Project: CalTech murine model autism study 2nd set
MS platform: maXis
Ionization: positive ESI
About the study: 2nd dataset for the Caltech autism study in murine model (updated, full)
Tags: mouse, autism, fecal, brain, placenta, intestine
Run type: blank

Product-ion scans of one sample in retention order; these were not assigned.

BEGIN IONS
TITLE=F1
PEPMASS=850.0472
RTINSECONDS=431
182.9991 3
189.0380 3
247.9337 3
255.1795 3
317.9352 3
394.2121 3
457.3068 3
471.9565 5
543.9489 6
583.9870 4
610.1907 3
619.6879 4
675.9966 6
695.9894 4
718.0248 3
782.0985 3
802.1052 3
807.9936 100
809.0054 11
810.0074 5
825.3885 3
850.0516 37
END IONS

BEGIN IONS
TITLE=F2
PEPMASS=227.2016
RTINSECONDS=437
107.0856 13
117.0883 11
133.1044 10
135.1140 11
139.1511 11
146.0793 11
167.1448 10
169.1620 18
174.0080 12
178.1194 12
183.0288 13
183.0614 13
184.1815 10
191.1850 15
198.1137 11
203.0277 13
203.0637 11
206.1085 11
209.1096 16
212.1427 17
221.1457 25
227.1987 100
END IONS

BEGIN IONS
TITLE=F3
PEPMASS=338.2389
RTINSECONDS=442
95.0194 21
100.9079 16
109.0254 19
125.0207 43
153.0517 21
154.0542 14
165.0890 17
167.0749 15
181.0467 15
193.1169 39
207.1338 36
209.1175 18
221.1522 18
235.1672 23
237.1503 17
249.1397 22
249.1836 33
263.1526 14
264.2020 15
319.2308 15
336.2249 28
338.2342 100
END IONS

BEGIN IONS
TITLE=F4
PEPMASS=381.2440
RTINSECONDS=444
105.0351 4
122.0314 2
135.0439 2
141.0585 2
153.0928 2
177.1594 2
191.0215 2
193.1572 2
209.1908 2
231.1298 3
252.0853 3
253.1178 2
284.6892 2
321.2471 2
333.1573 3
341.0448 3
343.2317 2
343.2693 3
363.2411 3
365.2440 3
379.2268 2
381.2444 100
END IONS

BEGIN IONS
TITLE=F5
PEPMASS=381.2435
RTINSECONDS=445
83.0472 2
83.0820 2
112.1201 2
118.9409 3
127.0397 3
182.0973 3
227.1840 4
265.1714 3
267.2141 4
291.1928 4
299.2504 3
307.1535 3
318.2170 3
322.0544 3
342.2094 5
343.1695 3
356.1703 3
356.2383 4
357.2034 4
364.2424 4
379.2314 10
381.2399 100
END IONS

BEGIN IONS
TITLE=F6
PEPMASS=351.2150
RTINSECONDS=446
93.0332 4
136.0456 4
139.0362 5
149.0621 7
150.0628 7
165.0493 4
179.0694 6
193.0849 8
195.0627 10
195.1663 4
209.0788 12
221.0799 4
221.1435 4
235.0914 8
237.1156 4
249.1090 4
263.1554 9
265.1299 4
331.3013 6
335.2856 4
349.1962 17
351.2140 100
END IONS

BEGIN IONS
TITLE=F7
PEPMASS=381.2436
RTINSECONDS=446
79.0533 3
86.0599 3
93.0291 3
125.0270 3
157.1943 3
199.0331 3
199.0853 3
222.1526 3
227.2007 3
235.0405 4
261.1653 3
275.1775 3
315.1528 4
319.2212 4
331.2141 4
339.0096 3
348.2561 3
355.2163 3
362.8236 4
365.2472 3
379.7195 3
381.2421 100
END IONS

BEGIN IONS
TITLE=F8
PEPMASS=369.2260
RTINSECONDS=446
85.0339 24
107.0840 26
124.9227 38
125.0216 83
136.0892 24
139.0385 42
179.0627 28
179.1042 31
183.0217 24
188.0448 28
217.1239 27
227.0844 33
229.1394 24
239.0868 36
249.1831 25
271.1344 28
295.1758 26
323.1547 28
329.2871 47
344.8026 25
367.2178 59
367.2738 100
END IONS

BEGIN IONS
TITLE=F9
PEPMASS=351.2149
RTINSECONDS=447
85.0646 6
121.0619 5
125.0222 17
135.0462 8
137.0557 8
165.0517 6
165.0904 11
179.0682 7
181.0485 7
193.0889 5
195.0640 9
209.0798 14
219.1230 7
221.0721 7
235.0938 11
261.1465 5
279.1533 6
309.2063 5
331.2971 5
349.1994 10
349.2843 6
351.2151 100
END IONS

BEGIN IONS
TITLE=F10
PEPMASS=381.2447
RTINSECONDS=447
76.9963 2
87.0427 2
106.0660 2
173.0853 2
209.0835 5
211.1003 2
221.1116 2
222.1305 2
225.1225 3
229.1546 2
248.1281 3
259.0630 3
264.1013 2
273.1480 3
277.1469 2
284.1981 3
291.1905 4
319.2236 2
340.2040 2
366.2308 2
379.2336 5
381.2433 100
END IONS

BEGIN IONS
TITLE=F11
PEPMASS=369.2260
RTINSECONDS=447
107.0740 10
111.0068 14
125.0200 22
125.0564 11
165.0895 11
168.7939 12
193.0920 20
197.0836 13
207.0980 15
207.1333 12
214.9898 13
215.0582 13
227.0826 18
235.1413 11
237.0115 12
239.0940 27
335.2055 13
367.1621 13
367.2098 48
367.2638 56
367.3390 11
369.2297 100
END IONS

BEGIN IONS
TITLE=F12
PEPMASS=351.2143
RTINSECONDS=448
81.0706 7
131.0894 7
136.0501 9
153.0490 7
181.0506 7
195.0610 18
205.1231 8
207.0608 10
209.0891 6
223.1117 7
235.0940 17
249.1121 8
263.1615 12
267.2037 5
273.1130 7
279.1570 7
292.8308 5
331.3030 19
333.1957 5
347.0397 6
349.1963 42
351.2143 100
END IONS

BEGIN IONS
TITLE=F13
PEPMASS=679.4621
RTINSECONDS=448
235.0971 5
250.1961 5
319.2171 6
321.2400 17
335.2191 13
337.2375 16
348.1989 5
351.2137 25
364.2607 6
365.2003 5
367.2600 5
368.2163 5
369.2350 8
373.2336 6
379.2228 5
381.2425 19
382.2514 6
383.2591 15
397.2430 12
428.2054 5
677.3845 5
679.4602 100
END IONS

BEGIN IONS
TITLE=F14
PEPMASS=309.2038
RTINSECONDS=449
105.0402 11
113.0575 10
137.0594 13
139.0374 11
141.1328 11
142.0237 9
167.0305 21
171.0155 13
173.1277 9
193.0440 13
202.0086 8
209.1110 13
221.1578 16
223.1338 10
227.1393 8
235.1650 21
251.1983 9
293.2064 32
306.7428 10
307.1888 26
307.2248 37
309.2026 100
END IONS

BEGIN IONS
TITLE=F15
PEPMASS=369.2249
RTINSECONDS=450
81.0699 20
83.0105 9
125.0126 15
135.0575 12
146.0630 15
163.1061 14
171.0259 16
200.0433 15
205.1007 13
211.0555 15
236.1287 11
239.0777 14
239.1216 10
257.0950 16
262.9046 13
266.0822 14
275.1586 11
277.2155 10
359.7248 11
367.2169 35
367.2602 40
369.2256 100
END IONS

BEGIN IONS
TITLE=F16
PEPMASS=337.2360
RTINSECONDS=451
125.0222 9
137.0597 2
139.0361 5
151.0717 5
165.0910 3
179.0662 3
179.1023 3
181.0856 3
193.1223 3
221.1517 2
223.1317 4
235.1304 5
235.1683 6
236.1747 3
249.1438 4
249.1848 8
293.1993 2
319.2223 4
319.2606 3
335.1681 3
335.2185 47
337.2336 100
END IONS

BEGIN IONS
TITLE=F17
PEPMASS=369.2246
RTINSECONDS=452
95.0092 16
95.0871 16
125.0218 86
139.0349 22
151.0757 25
153.0517 23
153.1722 18
179.0729 25
184.0753 21
193.0838 26
202.1032 16
209.8620 20
211.0505 21
213.0644 18
221.1500 38
239.0859 25
239.1593 28
336.2687 16
349.0194 17
367.2110 19
367.2604 64
369.2233 100
END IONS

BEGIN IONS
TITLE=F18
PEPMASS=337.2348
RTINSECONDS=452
111.0060 4
125.0210 13
137.0596 4
139.0379 3
151.0718 3
167.0644 3
178.0974 5
179.0688 4
179.1012 4
193.0869 3
193.1188 7
207.1400 4
221.1521 10
234.1658 4
235.1636 11
237.1532 3
249.1432 5
249.1818 8
251.1618 4
277.1828 5
335.2220 40
337.2337 100
END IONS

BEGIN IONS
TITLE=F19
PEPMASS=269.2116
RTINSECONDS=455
81.0391 9
95.0874 15
109.1045 8
123.1160 9
125.0994 11
137.0948 8
139.0743 10
169.1640 17
194.1102 8
197.1587 11
205.1920 11
209.1529 10
212.1450 13
223.2112 11
227.0280 9
227.1419 10
235.0900 9
243.1897 14
250.2637 8
251.2005 46
265.1657 10
269.2152 100
END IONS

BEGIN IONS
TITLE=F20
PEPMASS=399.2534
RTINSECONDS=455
86.0642 11
123.0556 11
143.0172 14
187.9998 10
209.0351 12
227.1105 15
241.1276 9
262.0898 12
268.0947 11
294.6891 11
297.1638 10
299.1649 10
311.2038 12
334.2042 12
379.3122 84
380.3148 33
381.3230 13
383.2567 11
397.2159 41
397.2419 47
397.3263 96
399.2504 100
END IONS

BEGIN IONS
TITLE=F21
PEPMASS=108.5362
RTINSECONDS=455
87.0030 43
95.0087 18
96.0128 42
98.0163 100
END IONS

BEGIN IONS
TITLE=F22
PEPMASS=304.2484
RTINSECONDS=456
81.0702 43
85.0272 67
85.1021 100
95.0847 44
99.0846 37
107.0743 34
109.1036 73
132.0798 53
136.1160 37
140.1193 43
150.0532 43
153.0906 65
169.1244 56
171.0118 72
179.1534 42
184.0878 34
199.1644 49
257.2080 89
283.1926 41
286.2120 38
287.1642 38
289.0941 35
END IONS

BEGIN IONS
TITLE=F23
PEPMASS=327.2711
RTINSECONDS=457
77.0053 15
81.0732 11
85.1009 11
95.0155 18
107.0898 10
145.1247 9
147.0843 9
151.1479 11
155.1447 10
172.0701 9
183.0618 9
197.0821 13
197.1562 14
211.1776 10
272.1314 11
293.1658 11
307.2153 13
310.2096 9
325.1843 13
325.2096 19
325.2542 12
327.2712 100
END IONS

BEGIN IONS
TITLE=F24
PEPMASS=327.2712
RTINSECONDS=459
77.0057 27
95.0164 38
95.0844 21
109.0664 11
109.1070 10
125.0266 10
137.0943 11
207.1350 18
207.1827 11
240.1155 12
257.1084 11
288.9877 13
291.7099 14
293.2116 45
303.2763 11
307.2336 12
308.2113 11
309.2131 24
311.2238 31
316.7680 15
325.2682 18
327.2722 100
END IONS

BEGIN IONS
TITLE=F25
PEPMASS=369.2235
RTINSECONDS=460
121.1077 18
125.0233 29
125.1401 16
145.0294 16
161.1040 14
213.0677 25
220.0548 14
232.9907 14
238.0783 14
281.2586 18
282.2186 27
293.1520 14
309.2054 20
310.1957 16
333.1515 15
341.1804 14
345.1616 14
348.2519 16
367.1602 14
367.2098 43
367.2700 62
369.2214 100
END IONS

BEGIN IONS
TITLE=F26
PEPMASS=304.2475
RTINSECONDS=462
81.0345 44
81.0705 46
89.0603 54
90.0572 56
95.0872 61
121.1017 80
125.0599 61
141.1221 57
153.0141 66
155.1446 100
167.1061 56
174.1402 48
191.0589 48
212.1488 49
220.1954 51
222.0703 62
247.0850 51
260.1385 59
267.2382 52
275.1791 51
294.6918 52
302.7228 66
END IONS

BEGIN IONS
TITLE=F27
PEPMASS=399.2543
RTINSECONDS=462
139.0374 14
143.0126 14
213.0600 12
241.1230 16
269.1569 23
283.1705 15
311.1650 11
311.1895 17
313.1822 12
321.3279 11
323.2171 11
327.2005 11
337.2429 11
340.2062 11
343.1767 11
369.1643 10
378.3274 12
379.3180 98
380.3158 60
397.2382 58
397.3225 62
399.2563 100
END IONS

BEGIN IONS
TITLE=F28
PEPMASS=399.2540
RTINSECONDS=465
125.0182 16
161.0642 7
221.1492 9
231.0871 8
232.1238 8
252.1089 7
257.1014 8
269.1530 11
289.1371 6
305.1971 6
311.1823 9
321.3258 11
327.6843 7
339.1948 7
353.2024 8
379.3102 58
380.3129 28
381.2516 6
381.3066 9
397.2399 33
397.3235 48
399.2559 100
END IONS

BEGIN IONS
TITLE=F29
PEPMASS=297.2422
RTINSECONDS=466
81.0699 4
85.0653 5
85.1014 5
95.0481 5
95.0858 10
99.0477 4
109.1033 9
123.1157 4
139.0755 6
155.1194 4
167.1057 4
203.1822 5
221.1918 7
229.1870 4
239.2031 4
261.2198 6
277.2081 4
279.2341 100
280.2373 20
281.2481 11
295.2292 8
297.2398 55
END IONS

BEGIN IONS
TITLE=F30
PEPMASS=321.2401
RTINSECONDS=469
81.0719 1
84.0900 2
89.0609 1
109.0866 1
114.0581 2
135.0363 1
151.0381 1
156.8953 1
171.0153 1
199.0312 2
201.2206 2
225.9574 1
230.1000 2
239.1169 1
247.0039 1
264.1489 2
280.0418 1
293.1726 2
305.2343 2
317.2275 2
319.2256 55
321.2406 100
END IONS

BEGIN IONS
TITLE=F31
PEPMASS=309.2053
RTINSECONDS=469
85.0999 32
99.0440 24
125.0208 44
126.0306 17
127.0391 46
137.0584 28
141.1306 40
151.0978 30
151.1471 21
153.0833 18
165.0047 17
193.0848 26
197.1211 29
208.1532 22
221.1510 31
266.1874 17
275.2063 18
291.2527 30
293.2109 79
307.2169 67
307.2735 23
309.2038 100
END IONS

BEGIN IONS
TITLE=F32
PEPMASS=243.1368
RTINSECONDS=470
77.0061 5
113.0271 5
115.0827 6
123.1138 5
128.9658 7
135.0692 5
137.0461 5
140.1240 5
151.1457 4
174.1228 5
180.1254 6
184.1764 7
197.1951 13
201.1871 7
203.0520 5
210.1159 7
213.1385 7
218.1269 7
219.0260 5
226.1611 5
227.1744 8
243.1349 100
END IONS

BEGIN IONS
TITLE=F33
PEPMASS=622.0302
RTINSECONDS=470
221.1547 4
245.9333 5
291.1900 4
305.2489 3
309.2035 14
319.2246 8
320.2179 5
321.2405 34
322.2480 8
323.2149 4
323.2538 4
333.1990 5
335.2179 4
337.2354 14
339.2471 5
351.2136 4
353.2122 3
453.4601 3
475.9915 5
477.9874 6
540.0167 5
622.0287 100
END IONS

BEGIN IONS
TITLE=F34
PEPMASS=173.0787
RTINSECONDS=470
80.9929 6
82.0306 11
141.0475 8
149.9409 8
149.9962 10
150.0169 20
154.1227 9
156.0674 9
167.9552 18
168.0206 5
168.9996 9
169.0329 8
169.1072 12
173.0777 100
END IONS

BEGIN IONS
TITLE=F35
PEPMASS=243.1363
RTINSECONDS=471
81.0686 6
96.0905 6
142.1311 5
152.0581 6
154.1360 8
163.0290 6
165.0944 6
168.9865 7
172.9872 6
179.1236 9
183.1081 6
183.1774 13
191.9728 5
197.1885 6
209.1345 8
209.2016 9
211.0225 8
218.1241 6
224.1766 10
225.1942 9
227.2003 6
243.1360 100
END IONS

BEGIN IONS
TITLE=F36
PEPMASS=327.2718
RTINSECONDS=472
77.0063 25
95.0149 27
99.0357 12
113.0253 14
119.0190 10
135.0852 8
171.1003 8
193.1279 9
205.1049 8
223.1316 10
225.0453 16
243.1996 8
251.1986 19
260.1506 9
265.2538 9
281.2556 9
286.2259 8
293.2100 24
311.2303 9
325.1870 13
325.2222 9
327.2695 100
END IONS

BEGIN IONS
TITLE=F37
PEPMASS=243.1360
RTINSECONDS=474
84.0904 7
95.0178 6
99.0652 6
121.1054 7
124.9788 8
132.9621 8
145.0991 7
182.1683 6
183.1778 18
195.1143 8
201.1232 8
201.1857 9
205.1877 10
206.1919 6
218.1306 6
219.0164 6
224.1071 6
224.1503 8
227.1984 6
229.1256 9
241.0917 6
243.1358 100
END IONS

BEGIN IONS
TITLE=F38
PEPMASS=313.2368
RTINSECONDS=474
81.0710 5
95.0864 4
109.1041 5
121.0986 8
127.0400 6
135.1160 5
151.1457 4
169.0836 5
169.1598 7
249.2209 6
253.2104 6
267.2338 5
277.2203 5
279.2324 100
280.2354 11
293.2129 7
295.2261 21
297.1937 5
297.2410 18
311.2220 5
311.2529 6
313.2339 72
END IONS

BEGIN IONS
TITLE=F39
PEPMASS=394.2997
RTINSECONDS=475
77.0059 26
95.0163 22
95.0856 10
109.0988 11
147.0451 12
157.0630 12
167.0653 11
168.0664 10
188.1315 11
227.1960 10
243.1439 17
285.2308 10
297.2260 11
299.2176 14
302.1777 10
315.2426 10
341.2479 34
342.2549 13
343.2591 13
360.2827 15
379.3131 100
380.3154 13
END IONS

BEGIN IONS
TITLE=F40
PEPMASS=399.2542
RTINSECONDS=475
125.0218 21
167.0604 5
283.1696 11
285.1584 6
294.1603 5
297.1862 12
300.1747 5
311.1662 4
311.2013 11
312.2055 4
313.1951 4
321.3253 4
329.2086 4
353.2179 4
355.2216 6
361.2413 5
379.3166 36
380.3172 10
381.3109 4
397.2421 27
397.3246 52
399.2529 100
END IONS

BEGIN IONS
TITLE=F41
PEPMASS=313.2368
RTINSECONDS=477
83.0871 9
95.0498 5
95.0847 17
139.0731 5
155.1076 7
161.1310 5
173.1287 5
179.1433 8
183.1363 7
211.1642 4
221.1888 7
251.2007 12
277.2170 12
279.2330 100
280.2353 9
293.2128 6
294.2106 8
295.2253 17
297.2413 45
298.2485 6
311.2600 7
313.2337 81
END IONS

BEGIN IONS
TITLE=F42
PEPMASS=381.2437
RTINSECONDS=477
107.9813 4
133.0875 5
135.0853 4
143.0011 4
195.1233 3
197.0849 4
221.0992 3
225.0820 3
247.1589 4
249.1838 5
261.0812 3
262.1025 4
299.7982 3
319.0654 4
363.2383 4
368.7827 4
373.2600 4
379.1059 5
379.2014 4
379.2335 4
379.3119 6
381.2424 100
END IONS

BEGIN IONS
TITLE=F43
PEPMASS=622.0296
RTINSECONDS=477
125.0195 4
181.0819 4
223.1319 4
263.9485 6
293.2068 4
307.1954 5
307.2241 4
309.2015 18
319.2228 7
321.2392 35
322.2408 14
323.2238 8
329.9669 5
335.2186 9
337.2335 29
338.2484 7
339.2476 5
351.2052 5
354.2427 5
540.0110 4
558.0137 5
622.0283 100
END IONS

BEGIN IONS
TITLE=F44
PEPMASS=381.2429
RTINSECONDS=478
112.9704 4
151.0124 4
151.0670 5
189.7851 4
237.0885 5
239.1533 5
297.1728 6
309.1504 5
313.1607 4
315.1801 5
322.2511 5
324.1952 4
335.1914 5
344.2627 5
357.1697 7
361.0214 4
363.2233 4
365.2545 6
379.2194 6
379.2485 6
379.3187 7
381.2419 100
END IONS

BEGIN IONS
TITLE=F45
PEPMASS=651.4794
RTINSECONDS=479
125.0223 8
167.0674 5
181.0816 6
235.1643 6
249.1816 14
251.1611 6
319.2255 17
321.2386 60
321.7116 6
322.2435 11
323.2555 8
333.2029 7
335.2182 34
337.1011 9
337.2347 100
338.2354 19
339.2475 15
351.2108 9
352.2127 13
353.2317 7
355.2436 10
433.3330 5
END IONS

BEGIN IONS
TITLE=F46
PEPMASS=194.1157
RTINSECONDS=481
85.0631 12
87.0424 8
95.0856 11
111.1185 12
126.0919 8
132.9640 9
135.0166 12
135.0436 34
135.1190 8
136.0608 10
149.1371 11
159.0247 14
165.0779 8
169.0936 17
169.1564 8
169.9870 13
172.0989 16
174.0128 14
194.1178 100
END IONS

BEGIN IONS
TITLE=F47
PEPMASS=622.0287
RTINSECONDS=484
245.9344 5
246.9286 5
249.1845 9
292.1728 4
305.2455 4
307.2267 6
309.1949 9
311.2180 6
319.2269 12
321.2408 33
322.2386 9
323.2160 4
323.2568 8
331.9519 4
335.2129 6
336.2278 4
337.2345 35
338.2424 11
339.2496 7
477.9930 4
540.0042 9
622.0302 100
END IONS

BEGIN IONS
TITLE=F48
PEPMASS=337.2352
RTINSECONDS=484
125.0200 13
137.0562 3
149.0568 3
151.0724 5
153.0526 4
165.0877 4
193.0793 4
193.1176 3
195.0999 4
207.1359 3
209.1152 3
221.1188 5
221.1490 3
235.1647 6
237.1491 3
249.1513 3
249.1822 12
263.1598 3
263.1981 3
319.2251 6
335.2219 23
337.2336 100
END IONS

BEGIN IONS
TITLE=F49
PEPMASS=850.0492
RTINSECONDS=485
86.0833 4
165.0289 3
173.0594 3
372.4269 5
389.1605 4
434.2113 3
471.8859 4
474.3191 4
478.9168 5
519.8250 4
520.0955 3
535.3340 4
675.9700 9
676.9752 4
677.0054 3
693.9976 5
808.0012 100
808.9937 21
809.9062 4
810.0295 4
847.7778 3
850.0455 59
END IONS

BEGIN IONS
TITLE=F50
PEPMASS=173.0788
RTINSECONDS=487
108.9893 11
134.1009 6
147.0824 9
149.9429 57
150.0157 15
151.0897 12
155.1121 9
167.9520 30
167.9856 8
171.0912 6
173.0782 100
END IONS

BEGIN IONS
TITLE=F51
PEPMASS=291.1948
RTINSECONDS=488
81.0717 8
85.0996 7
107.0698 11
133.0865 6
141.1338 14
157.0836 6
165.1208 8
172.0181 13
173.0152 9
189.1052 7
217.0714 6
221.1408 10
235.2121 6
243.1303 6
249.1834 9
269.1395 6
269.1753 6
273.2229 11
275.2695 7
283.9087 7
289.2534 7
291.1949 100
END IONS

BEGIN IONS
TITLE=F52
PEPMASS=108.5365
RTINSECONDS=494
96.0111 100
104.0203 20
105.0048 44
107.0176 65
END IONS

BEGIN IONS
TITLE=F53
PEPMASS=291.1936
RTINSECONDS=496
86.1117 5
109.0639 6
111.0784 6
121.0985 5
149.0255 5
151.0664 6
153.0006 6
155.0168 4
171.0159 12
180.1550 5
183.1406 4
210.1120 6
240.2879 8
246.1649 5
249.1692 6
261.1585 7
263.1429 5
272.1617 6
275.1432 5
275.2524 5
279.1312 7
291.1942 100
END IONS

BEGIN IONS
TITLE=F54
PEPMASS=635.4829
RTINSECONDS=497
125.0225 5
137.0586 4
165.0887 5
195.1011 4
221.1566 5
249.1786 5
278.2202 4
319.2260 58
320.2286 15
321.2399 90
322.2412 13
323.2110 4
327.1860 3
333.2057 6
335.2174 7
336.2280 4
337.1066 4
337.2361 100
338.2372 20
339.2621 4
351.2160 4
355.2385 5
END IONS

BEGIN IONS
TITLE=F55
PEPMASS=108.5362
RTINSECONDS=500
77.9988 80
87.0054 92
88.0053 67
90.9010 52
91.0559 58
96.0105 73
98.0098 100
105.0146 65
END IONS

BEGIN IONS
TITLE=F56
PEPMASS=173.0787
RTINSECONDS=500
83.0697 6
129.0710 6
131.9299 3
131.9988 5
133.0751 4
136.9289 5
149.9463 6
150.0137 20
160.0311 5
160.0858 8
167.9498 5
168.1222 8
169.9809 7
173.0790 100
END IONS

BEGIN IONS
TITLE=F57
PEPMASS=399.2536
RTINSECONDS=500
125.0194 20
127.0415 8
161.0018 11
172.0538 9
173.0257 11
199.0371 11
213.0934 9
276.0809 8
276.1526 8
284.1390 10
301.1500 9
319.7429 11
367.2737 12
370.1928 10
371.3661 10
379.3148 71
380.3129 12
388.7766 9
397.2169 13
397.2489 13
397.3214 47
399.2588 100
END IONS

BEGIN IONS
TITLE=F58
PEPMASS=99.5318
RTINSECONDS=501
87.0020 56
88.1190 56
96.0095 100
97.0096 54
97.0274 79
END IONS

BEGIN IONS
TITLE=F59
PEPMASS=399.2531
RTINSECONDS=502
82.9468 11
125.0214 24
143.0131 53
144.0221 11
153.0461 11
199.0719 15
213.0929 25
224.2508 12
227.0737 13
229.0927 12
243.1379 11
267.1281 12
283.1744 11
287.1133 11
362.2010 15
379.2588 14
379.3162 100
380.3133 24
381.3162 12
397.2339 64
397.3260 38
399.2546 79
END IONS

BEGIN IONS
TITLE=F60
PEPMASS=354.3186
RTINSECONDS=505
75.0272 9
77.0054 10
93.0352 7
95.0111 6
99.0620 8
117.0733 28
123.0381 8
131.0890 31
135.0820 9
139.0408 5
145.1043 11
149.1015 8
167.1111 6
197.0752 7
249.0964 5
313.2945 17
331.3028 90
332.3091 22
342.2564 9
343.2538 7
349.3134 20
354.3210 100
END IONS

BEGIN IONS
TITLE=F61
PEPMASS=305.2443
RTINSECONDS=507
104.0175 5
108.0799 6
109.0791 5
129.0537 4
131.9995 6
137.0073 4
137.0573 5
147.0484 5
153.0026 5
155.0230 5
160.0730 4
165.0468 4
171.0118 19
193.1100 5
223.1232 20
224.1198 5
239.1155 6
276.2032 5
289.2720 11
301.7076 4
303.2212 6
305.2470 100
END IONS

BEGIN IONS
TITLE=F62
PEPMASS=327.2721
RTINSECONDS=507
77.0061 23
85.0287 6
85.0976 4
95.0152 26
96.0143 4
113.0293 5
121.1040 3
126.0642 4
134.1149 3
149.0977 3
161.0989 4
171.1397 3
173.1045 4
191.1433 5
204.1305 4
208.1144 3
215.1092 3
275.1586 4
311.1946 3
311.2350 3
315.0841 3
327.2716 100
END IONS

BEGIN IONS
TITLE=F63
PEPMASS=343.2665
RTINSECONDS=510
77.0055 10
95.0135 8
109.1005 10
117.0389 10
123.1153 8
131.0550 7
137.1294 9
143.0522 9
163.0750 14
169.0723 9
201.1114 6
219.1373 9
249.2601 7
281.2131 6
301.2233 18
323.2400 19
324.2347 9
325.2588 15
327.2690 24
341.2161 10
341.2515 100
343.2664 45
END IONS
